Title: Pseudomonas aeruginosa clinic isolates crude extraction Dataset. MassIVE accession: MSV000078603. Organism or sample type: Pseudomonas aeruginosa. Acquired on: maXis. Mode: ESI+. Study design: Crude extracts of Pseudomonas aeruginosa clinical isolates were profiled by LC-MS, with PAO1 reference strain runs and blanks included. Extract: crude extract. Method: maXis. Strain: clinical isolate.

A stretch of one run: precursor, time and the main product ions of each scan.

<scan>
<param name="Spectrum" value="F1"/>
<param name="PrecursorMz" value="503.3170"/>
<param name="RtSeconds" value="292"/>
<mzs>440.496 408.186 374.338 372.194 262.164 261.161 260.159 258.173 258.143 245.167 244.165 243.153 242.150</mzs>
<intensities>4 5 6 4 5 20 93 5 8 19 100 6 9</intensities>
</scan>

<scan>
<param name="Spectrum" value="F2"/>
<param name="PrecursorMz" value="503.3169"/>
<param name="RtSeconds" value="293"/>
<mzs>261.164 260.159 259.176 258.184 258.145 245.168 244.164 242.146</mzs>
<intensities>23 76 4 7 7 19 100 6</intensities>
</scan>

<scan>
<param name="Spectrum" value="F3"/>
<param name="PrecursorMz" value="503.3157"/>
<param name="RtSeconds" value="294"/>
<mzs>261.163 260.158 258.144 246.145 245.166 244.164 242.146</mzs>
<intensities>14 95 12 18 17 100 8</intensities>
</scan>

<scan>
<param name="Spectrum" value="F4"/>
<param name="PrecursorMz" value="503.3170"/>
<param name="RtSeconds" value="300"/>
<mzs>261.162 260.159 258.181 258.143 245.167 244.165 243.149 242.148</mzs>
<intensities>21 77 9 11 19 100 6 17</intensities>
</scan>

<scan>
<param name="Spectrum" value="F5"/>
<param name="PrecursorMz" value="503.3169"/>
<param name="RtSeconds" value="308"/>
<mzs>261.163 260.160 258.180 245.167 244.165 242.149</mzs>
<intensities>15 100 12 23 95 14</intensities>
</scan>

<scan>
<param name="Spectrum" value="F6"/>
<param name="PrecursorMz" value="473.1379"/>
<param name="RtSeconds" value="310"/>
<mzs>473.138 456.204 455.119 430.273 429.274 422.814 417.075 411.823 409.166 387.694 383.436 381.826 375.050 374.850 370.098 362.094 339.213 321.204 319.037 316.842 311.111 309.130 309.110 303.867 295.141 282.148 273.877 266.976 245.034 244.165 229.156 205.018 160.983 157.000 115.051 101.057</mzs>
<intensities>100 5 5 5 8 5 25 5 50 5 5 6 6 5 5 9 7 8 5 5 5 7 6 6 6 8 5 12 5 11 6 11 5 5 5 5</intensities>
</scan>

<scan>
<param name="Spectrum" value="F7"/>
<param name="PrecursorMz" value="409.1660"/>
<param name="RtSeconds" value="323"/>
<mzs>409.164 406.000 375.189 373.246 370.873 368.881 361.841 359.876 352.865 341.224 340.212 339.268 339.213 332.854 324.030 323.888 321.204 314.142 292.899 288.282 278.794 271.152 265.914 258.107 256.878 250.825 249.919 247.998 225.029 211.169 201.079 198.982 185.043 132.998 116.112 97.100</mzs>
<intensities>100 13 14 14 19 12 15 13 33 13 17 12 74 24 13 15 44 15 19 13 13 15 15 14 12 13 14 14 14 12 25 13 14 14 12 13</intensities>
</scan>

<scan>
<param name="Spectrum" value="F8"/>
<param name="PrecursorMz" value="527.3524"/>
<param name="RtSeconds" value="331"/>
<mzs>286.173 274.173 272.189 271.183 270.178 270.122 259.186 258.178 256.162</mzs>
<intensities>4 7 12 21 100 4 8 64 24</intensities>
</scan>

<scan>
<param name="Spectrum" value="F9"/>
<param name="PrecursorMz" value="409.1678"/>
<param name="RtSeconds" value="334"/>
<mzs>409.167 370.876 357.219 352.865 341.228 340.218 339.211 332.949 330.373 329.878 326.351 323.218 321.198 316.843 310.119 308.042 299.951 295.705 292.897 289.042 282.934 281.838 274.886 268.160 266.976 266.099 257.857 233.929 223.925 216.907 194.973 193.941 187.879 184.943 165.118 112.000</mzs>
<intensities>100 32 24 36 15 40 58 14 15 15 14 14 79 41 15 15 14 14 19 15 14 15 18 14 15 15 14 14 16 18 16 15 14 14 15 14</intensities>
</scan>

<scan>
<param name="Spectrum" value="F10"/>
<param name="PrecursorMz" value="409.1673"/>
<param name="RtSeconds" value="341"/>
<mzs>409.168 407.001 370.873 370.381 361.171 357.234 352.864 351.858 350.862 341.221 339.213 337.231 334.853 332.347 329.181 322.378 321.204 309.881 307.351 307.208 301.117 292.903 282.857 256.180 253.010 245.869 243.859 218.913 211.059 198.012 192.981 187.909 158.059 139.000 114.053 63.999</mzs>
<intensities>100 10 17 10 11 14 13 12 13 14 37 9 18 11 10 12 44 9 11 10 10 13 9 9 10 10 10 9 11 11 10 13 9 11 10 14</intensities>
</scan>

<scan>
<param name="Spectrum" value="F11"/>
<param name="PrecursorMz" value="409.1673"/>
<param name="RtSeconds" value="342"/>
<mzs>409.166 372.881 372.194 370.874 368.880 357.226 355.032 352.864 343.845 339.213 334.855 332.860 331.202 322.210 321.202 320.884 319.229 312.878 301.331 295.011 288.883 288.185 281.197 280.091 274.883 270.242 270.190 251.131 241.022 232.933 227.080 224.914 216.228 175.057 136.110 111.044</mzs>
<intensities>100 10 8 14 13 14 7 10 9 58 8 11 10 11 22 9 8 7 8 9 8 8 7 7 12 7 10 8 7 9 12 8 9 10 7 7</intensities>
</scan>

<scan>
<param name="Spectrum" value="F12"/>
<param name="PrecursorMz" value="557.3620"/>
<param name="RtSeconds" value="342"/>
<mzs>289.193 288.189 287.177 286.174 285.201 284.196 273.198 272.195 271.185 270.180 173.074</mzs>
<intensities>16 79 20 92 5 20 34 100 23 87 6</intensities>
</scan>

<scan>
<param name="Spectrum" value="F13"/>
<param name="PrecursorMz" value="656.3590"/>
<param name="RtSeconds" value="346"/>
<mzs>273.198 272.195 271.184 270.180</mzs>
<intensities>18 100 8 60</intensities>
</scan>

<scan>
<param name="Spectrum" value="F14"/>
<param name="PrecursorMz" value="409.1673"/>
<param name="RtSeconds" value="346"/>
<mzs>409.165 393.208 379.149 368.877 359.861 357.222 354.272 352.858 343.027 339.215 337.161 336.048 333.853 332.859 324.227 323.203 322.200 321.203 316.849 314.840 302.872 298.836 295.958 283.865 260.901 235.016 220.050 214.066 205.804 191.985 183.071 175.018 173.044 160.106 117.978 108.088</mzs>
<intensities>100 12 12 19 12 21 14 14 12 42 11 15 12 12 13 21 13 53 12 23 12 13 13 12 12 12 12 14 11 11 12 12 15 12 11 14</intensities>
</scan>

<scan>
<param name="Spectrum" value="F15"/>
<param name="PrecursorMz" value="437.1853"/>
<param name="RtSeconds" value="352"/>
<mzs>437.184 419.092 416.689 401.195 389.344 372.658 359.284 357.176 356.124 350.865 342.850 342.224 334.773 327.146 323.379 323.125 311.111 304.998 302.159 301.161 300.906 298.221 293.684 271.270 265.966 265.878 260.894 251.052 250.060 243.092 235.899 222.067 212.914 148.084 132.082 130.062</mzs>
<intensities>100 11 13 11 12 14 13 11 12 18 11 11 11 12 12 12 15 11 12 11 12 12 14 12 16 13 12 12 13 12 12 12 12 12 15 13</intensities>
</scan>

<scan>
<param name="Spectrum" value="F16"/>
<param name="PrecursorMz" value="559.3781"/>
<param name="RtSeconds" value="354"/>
<mzs>294.175 293.166 292.162 289.192 288.190 286.201 285.199 284.194 274.201 273.198 272.195 271.182 270.180</mzs>
<intensities>8 4 15 21 95 4 21 22 6 27 100 9 52</intensities>
</scan>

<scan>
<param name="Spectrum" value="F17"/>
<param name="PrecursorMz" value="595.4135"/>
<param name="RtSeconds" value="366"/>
<mzs>299.212 298.211 296.192</mzs>
<intensities>24 100 12</intensities>
</scan>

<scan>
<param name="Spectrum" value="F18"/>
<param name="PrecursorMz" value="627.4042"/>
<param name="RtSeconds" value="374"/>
<mzs>316.215 315.208 314.205</mzs>
<intensities>11 32 100</intensities>
</scan>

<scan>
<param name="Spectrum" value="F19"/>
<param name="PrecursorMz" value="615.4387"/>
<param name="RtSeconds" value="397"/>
<mzs>538.771 512.781 483.760 445.776 421.873 412.178 410.774 365.908 343.052 342.060 332.078 322.214 317.222 316.218 314.165 313.227 313.151 312.221 302.234 301.914 301.231 300.227 299.861 299.213 298.211 291.112 270.183 259.178 251.159 193.092 188.143 186.206 168.834 167.089 154.024 122.103</mzs>
<intensities>6 7 6 6 6 6 6 6 7 17 6 5 6 50 6 6 20 8 10 6 34 100 6 8 28 6 6 6 7 6 7 6 6 6 6 6</intensities>
</scan>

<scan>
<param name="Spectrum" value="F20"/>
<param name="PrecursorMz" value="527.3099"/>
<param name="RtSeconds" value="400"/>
<mzs>527.304 385.804 382.256 381.251 369.138 358.176 357.182 347.254 291.024 289.184 286.169 284.197 277.232 270.178 268.166 260.157 259.151 242.148 237.971 228.239 227.035 226.113 216.099 212.128 211.125 210.069 198.082 187.053 172.070 171.140 169.046 159.063 137.131 135.116 120.044 96.112</mzs>
<intensities>100 10 9 37 10 14 66 11 9 11 13 15 10 22 10 20 15 40 10 10 10 10 9 18 47 9 12 13 15 10 17 16 16 9 9 9</intensities>
</scan>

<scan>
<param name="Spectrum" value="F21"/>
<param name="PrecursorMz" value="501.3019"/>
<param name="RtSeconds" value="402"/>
<mzs>485.290 484.294 483.293 465.296 386.182 385.182 301.092 260.155 242.145 153.123 135.113</mzs>
<intensities>6 30 100 4 4 8 5 5 11 12 6</intensities>
</scan>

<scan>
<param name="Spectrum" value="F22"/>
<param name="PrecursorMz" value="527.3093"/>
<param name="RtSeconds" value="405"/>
<mzs>527.308 525.348 511.318 509.323 466.329 409.099 408.869 408.242 387.204 382.256 381.253 380.777 358.182 357.180 356.124 346.150 337.826 331.162 330.782 330.088 301.082 288.187 285.163 272.198 270.181 260.163 232.914 229.153 228.134 214.119 213.136 212.133 211.126 173.076 159.066 138.125</mzs>
<intensities>100 9 6 7 6 6 6 6 10 12 71 6 15 53 6 7 8 6 7 6 8 10 6 6 6 6 6 6 6 6 7 6 44 17 9 6</intensities>
</scan>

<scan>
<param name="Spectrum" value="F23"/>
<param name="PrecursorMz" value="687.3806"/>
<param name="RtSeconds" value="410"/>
<mzs>687.379 685.104 648.757 608.722 577.089 541.401 537.212 505.872 503.226 477.794 460.877 406.275 405.177 396.261 395.269 384.742 383.927 372.213 370.860 359.350 357.187 342.224 326.244 315.100 314.118 308.947 307.150 301.134 272.198 226.024 223.064 157.043 153.048 147.057 131.999 117.070</mzs>
<intensities>100 8 7 6 6 6 6 5 5 8 7 6 5 9 34 6 6 6 6 6 5 5 9 14 6 5 11 5 6 6 6 6 10 6 5 6</intensities>
</scan>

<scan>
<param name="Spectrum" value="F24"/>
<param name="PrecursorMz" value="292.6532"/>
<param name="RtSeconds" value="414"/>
<mzs>291.102 290.189 290.175 287.118 281.123 269.905 263.113 262.913 257.076 254.112 245.101 240.920 233.105 231.084 228.096 227.091 225.880 209.081 203.089 203.023 193.944 192.948 185.085 185.042 185.005 183.001 175.007 161.016 146.062 137.029 124.985 120.039 118.902 111.013 110.971 98.974</mzs>
<intensities>11 18 12 14 20 11 18 12 11 12 43 11 13 15 19 100 11 86 34 13 14 12 15 11 34 13 11 15 12 12 21 17 11 20 10 27</intensities>
</scan>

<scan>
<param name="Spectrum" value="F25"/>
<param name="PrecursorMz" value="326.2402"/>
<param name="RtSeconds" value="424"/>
<mzs>326.239 324.223 321.209 298.197 296.872 286.875 247.056 233.893 232.920 220.877 210.083 202.898 202.085 199.088 198.085 193.950 191.140 187.094 186.087 185.080 184.911 184.072 181.192 175.053 174.048 172.072 171.989 160.069 160.030 159.063 146.061 145.085 140.968 118.058 109.095 84.068</mzs>
<intensities>100 9 5 5 5 5 4 4 4 5 5 5 7 7 6 5 4 5 8 24 4 12 5 5 7 16 4 12 4 17 5 5 6 5 4 5</intensities>
</scan>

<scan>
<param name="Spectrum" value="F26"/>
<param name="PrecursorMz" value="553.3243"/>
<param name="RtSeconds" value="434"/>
<mzs>553.322 538.323 510.850 487.938 482.702 478.311 462.768 450.817 446.843 437.207 408.276 407.455 407.272 391.459 385.168 384.173 358.182 357.178 350.881 333.079 323.071 309.195 289.127 288.187 286.173 277.189 270.178 260.117 257.101 242.147 211.128 173.084 172.080 170.937 169.050 134.055</mzs>
<intensities>100 12 17 11 12 12 15 16 14 18 32 13 25 11 13 12 13 64 11 14 17 12 12 23 20 13 13 12 11 11 21 12 26 11 13 13</intensities>
</scan>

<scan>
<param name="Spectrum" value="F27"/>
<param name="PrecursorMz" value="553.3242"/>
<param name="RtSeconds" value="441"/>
<mzs>553.330 551.353 539.274 537.343 536.325 535.323 514.453 488.435 482.195 479.918 466.806 439.226 437.205 425.209 416.319 412.196 411.835 411.197 407.270 357.182 353.140 352.802 342.806 331.111 316.128 314.087 313.099 296.190 286.177 268.166 260.153 242.156 230.145 227.068 212.132 211.127</mzs>
<intensities>100 35 16 23 32 39 17 22 19 16 16 17 21 23 15 17 17 21 50 53 23 18 17 16 21 16 18 24 22 33 28 17 15 16 31 31</intensities>
</scan>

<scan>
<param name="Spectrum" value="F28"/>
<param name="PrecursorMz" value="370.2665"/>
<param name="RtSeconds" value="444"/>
<mzs>370.267 357.221 352.258 351.086 342.872 339.089 327.113 323.210 310.953 290.898 290.227 288.025 281.184 270.865 268.157 258.203 245.869 242.147 236.987 230.107 218.072 207.076 200.106 199.090 188.086 188.060 186.085 180.927 173.081 172.072 162.046 159.061 158.060 148.086 130.066 121.004</mzs>
<intensities>100 10 17 12 12 11 11 11 12 11 10 12 11 11 12 14 11 11 12 13 12 12 11 10 11 11 22 11 12 18 12 38 13 10 14 10</intensities>
</scan>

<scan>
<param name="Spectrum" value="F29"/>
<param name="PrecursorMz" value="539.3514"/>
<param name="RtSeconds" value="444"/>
<mzs>539.355 537.335 524.316 523.328 507.292 451.481 443.465 437.254 424.463 418.140 410.842 409.320 395.473 394.866 391.463 390.412 382.305 375.964 367.363 359.056 343.023 305.207 300.082 286.167 284.180 282.242 281.202 256.123 244.167 235.117 233.890 209.113 209.041 126.959 95.078 84.023</mzs>
<intensities>100 46 13 20 11 9 9 9 11 9 10 9 9 9 11 9 9 11 11 22 9 10 9 9 9 9 15 9 23 12 11 9 11 9 9 9</intensities>
</scan>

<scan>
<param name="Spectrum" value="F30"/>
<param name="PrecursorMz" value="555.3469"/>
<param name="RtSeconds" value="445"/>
<mzs>555.345 553.332 538.337 537.338 536.320 535.323 499.451 465.253 437.214 425.211 413.209 412.203 411.199 409.290 408.274 373.012 370.795 369.773 364.225 357.190 353.123 325.906 313.092 310.194 301.091 298.206 296.202 286.192 286.168 270.174 260.161 245.112 244.126 239.090 229.138 159.156</mzs>
<intensities>17 21 59 100 17 28 8 15 12 16 17 8 12 19 11 8 8 8 9 11 11 8 12 10 12 8 9 8 9 8 12 8 8 8 8 8</intensities>
</scan>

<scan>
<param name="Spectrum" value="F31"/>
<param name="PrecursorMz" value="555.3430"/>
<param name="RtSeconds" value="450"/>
<mzs>555.342 553.365 538.343 537.334 536.336 535.323 476.143 472.785 467.253 452.300 448.105 439.230 427.222 425.215 414.211 413.213 412.205 411.199 410.283 409.286 386.212 385.210 358.185 357.182 352.033 340.776 325.873 297.208 296.197 287.185 286.183 270.181 260.163 239.153 211.127 172.072</mzs>
<intensities>100 17 9 21 7 12 7 6 18 8 6 10 8 7 11 11 21 32 6 57 7 22 7 39 7 7 6 6 13 6 8 8 17 8 20 13</intensities>
</scan>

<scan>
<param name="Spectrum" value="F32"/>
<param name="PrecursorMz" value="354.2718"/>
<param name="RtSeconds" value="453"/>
<mzs>354.270 352.256 336.015 321.201 320.912 312.182 308.038 284.183 280.907 280.307 275.100 275.050 273.180 269.915 259.271 254.915 254.870 252.014 245.137 239.040 232.887 230.930 229.069 228.137 226.116 201.094 186.088 183.790 173.078 172.071 169.023 159.067 158.985 152.040 144.083 132.993</mzs>
<intensities>100 7 7 6 6 8 10 7 10 7 7 8 7 8 8 6 7 9 8 7 6 9 7 16 6 6 9 8 9 26 12 22 7 6 8 8</intensities>
</scan>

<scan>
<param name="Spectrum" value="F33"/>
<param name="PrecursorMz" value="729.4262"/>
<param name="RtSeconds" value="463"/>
<mzs>729.429 726.450 711.220 659.169 620.755 602.389 601.349 588.725 583.377 582.904 577.514 540.152 534.187 532.265 531.271 509.781 495.042 478.290 456.035 438.321 437.317 424.226 415.198 410.822 402.069 397.178 389.851 387.827 387.020 358.979 350.713 333.103 315.095 276.176 147.069 144.098</mzs>
<intensities>100 6 4 5 4 4 5 5 10 5 5 5 4 5 12 5 5 5 6 8 11 4 7 5 5 4 6 4 5 4 6 4 5 6 5 4</intensities>
</scan>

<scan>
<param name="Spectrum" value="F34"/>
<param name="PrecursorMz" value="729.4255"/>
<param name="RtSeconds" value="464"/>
<mzs>729.425 723.547 691.634 681.124 678.028 675.725 637.965 618.725 600.715 585.385 584.365 583.361 568.387 532.258 531.243 508.798 476.299 472.790 450.306 438.698 438.324 437.317 429.836 419.308 379.203 367.676 353.299 353.266 316.066 315.094 313.269 308.255 255.127 229.207 185.003 133.988</mzs>
<intensities>100 7 6 7 7 7 6 8 6 7 13 11 7 12 11 8 6 7 7 7 6 11 7 6 6 8 8 7 6 12 7 7 8 7 9 7</intensities>
</scan>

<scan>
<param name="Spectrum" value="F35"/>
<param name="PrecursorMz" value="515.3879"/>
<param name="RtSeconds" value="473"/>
<mzs>513.327 511.152 482.658 480.689 473.313 463.181 458.378 457.178 425.005 424.316 411.189 411.104 403.833 387.376 357.086 352.763 352.251 351.754 351.254 350.753 350.251 348.749 336.220 329.124 301.068 286.165 260.156 258.148 240.133 237.101 232.136 231.139 169.090 166.083 137.128 104.095</mzs>
<intensities>8 5 5 6 5 6 6 6 5 5 5 5 5 5 5 5 10 5 15 37 100 6 6 5 5 6 9 7 6 6 5 6 6 5 5 5</intensities>
</scan>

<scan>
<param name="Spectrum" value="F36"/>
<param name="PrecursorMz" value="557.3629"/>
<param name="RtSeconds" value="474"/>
<mzs>555.345 543.667 541.362 540.354 539.538 539.352 538.332 538.226 537.332 532.602 474.305 470.181 465.822 462.266 415.938 414.221 413.213 412.211 385.094 367.359 302.187 298.219 296.192 288.186 286.178 275.156 269.167 262.165 261.165 260.158 258.142 253.244 242.149 222.144 172.071 161.134</mzs>
<intensities>6 5 7 39 5 100 5 4 10 5 4 5 5 5 5 7 18 4 4 5 4 5 7 8 9 5 7 4 9 20 5 5 5 5 4 5</intensities>
</scan>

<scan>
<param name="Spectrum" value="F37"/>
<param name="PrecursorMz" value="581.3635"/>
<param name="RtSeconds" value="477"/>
<mzs>579.386 578.844 576.325 569.939 565.351 564.356 563.349 553.548 537.193 535.337 526.912 511.484 485.937 475.809 439.227 436.319 429.874 423.186 412.215 411.187 407.326 402.835 399.806 395.198 389.847 381.057 351.436 339.117 338.214 328.107 324.224 322.100 296.196 270.179 250.169 159.061</mzs>
<intensities>14 10 10 11 17 36 100 11 10 10 12 11 10 11 14 14 10 13 11 18 10 11 11 11 11 10 11 12 11 10 12 12 11 14 13 10</intensities>
</scan>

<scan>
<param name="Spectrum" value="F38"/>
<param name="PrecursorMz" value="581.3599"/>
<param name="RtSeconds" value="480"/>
<mzs>581.352 579.386 577.352 567.373 565.362 564.363 563.476 563.349 538.776 526.775 511.862 509.308 493.163 441.252 440.239 435.297 397.233 386.223 385.215 383.269 380.839 377.122 350.873 336.231 322.111 308.191 301.227 301.093 299.765 289.014 266.914 261.103 258.148 246.184 214.952 146.060</mzs>
<intensities>47 49 18 22 60 62 16 100 15 18 16 18 16 23 16 22 17 18 19 15 17 18 15 16 15 25 16 17 18 18 20 18 16 16 18 15</intensities>
</scan>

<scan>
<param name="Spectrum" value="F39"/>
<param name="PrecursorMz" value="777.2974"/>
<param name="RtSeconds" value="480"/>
<mzs>702.821 629.448 624.045 568.335 565.815 516.064 515.063 466.086 465.086 464.086 463.079 458.053 447.042 440.068 439.098 439.041 424.988 424.033 423.027 422.032 421.984 421.032 415.370 411.694 406.000 404.996 400.073 389.058 374.920 344.998 332.154 277.089 270.183 208.038 206.224 153.065</mzs>
<intensities>13 14 12 17 13 13 20 20 20 26 59 13 15 15 16 34 12 14 43 100 12 99 14 12 19 23 12 14 13 12 15 12 15 14 13 14</intensities>
</scan>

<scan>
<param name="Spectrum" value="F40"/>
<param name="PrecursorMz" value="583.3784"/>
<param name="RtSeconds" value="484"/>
<mzs>583.382 581.359 581.316 566.370 565.440 565.369 563.349 551.122 541.249 522.761 512.934 506.826 496.335 441.246 427.193 411.811 392.821 389.859 329.132 327.209 325.163 324.236 300.089 298.220 296.203 291.139 288.200 286.173 272.194 270.177 266.135 242.153 230.846 201.075 200.100 190.033</mzs>
<intensities>11 12 14 58 12 100 18 9 9 11 10 9 10 10 8 9 9 12 9 11 9 10 11 10 14 9 11 9 12 13 8 8 9 9 8 9</intensities>
</scan>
